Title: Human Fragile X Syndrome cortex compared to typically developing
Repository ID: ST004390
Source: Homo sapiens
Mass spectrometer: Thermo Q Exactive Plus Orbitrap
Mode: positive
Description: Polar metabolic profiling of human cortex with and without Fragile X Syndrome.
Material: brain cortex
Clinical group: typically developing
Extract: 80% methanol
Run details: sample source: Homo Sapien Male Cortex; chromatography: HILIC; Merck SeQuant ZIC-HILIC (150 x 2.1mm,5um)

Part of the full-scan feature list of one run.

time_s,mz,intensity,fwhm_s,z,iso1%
761,212.106,9.3e4,23,-,-
761,148.118,8.5e4,16,-,-
761,213.160,6.9e4,63,-,-
763,366.040,1.7e5,26,-,-
763,933.496,1.7e5,65,-,-
763,705.138,1.3e5,7,-,-
763,172.116,8.6e4,28,-,-
763,95.086,7.1e4,26,-,-
763,147.065,6.6e4,20,-,-
764,933.774,3.7e5,32,-,-
764,612.623,2.4e5,20,-,-
764,315.187,9.9e4,19,-,-
766,169.095,7.3e5,32,-,-
766,94.066,1.7e5,28,-,-
766,932.774,1.7e5,12,-,-
766,183.186,1.0e5,35,-,-
767,105.111,9.4e4,20,-,-
769,191.077,3.0e5,36,-,-
769,250.051,1.7e5,17,-,-
769,271.143,1.5e5,46,-,-
769,428.275,8.2e4,28,-,-
769,212.087,6.6e4,10,-,-
770,209.075,9.7e4,36,-,-
770,884.945,9.0e4,12,-,-
770,226.086,6.0e4,10,-,-
771,932.825,9.6e4,9,-,-
771,651.756,7.5e4,15,-,-
773,339.264,8.3e4,26,-,-
773,884.995,7.7e4,9,-,-
773,120.081,6.6e4,12,-,-
774,989.055,1.4e5,6,-,-
774,988.996,1.0e5,16,-,-
774,89.071,7.4e4,25,-,-
774,178.035,6.7e4,10,-,-
776,156.158,1.0e5,65,-,-
776,709.638,8.0e4,9,-,-
776,172.169,6.9e4,19,-,-
776,76.076,6.7e4,13,-,-
776,143.040,5.2e4,10,-,-
777,884.523,1.6e5,12,-,-
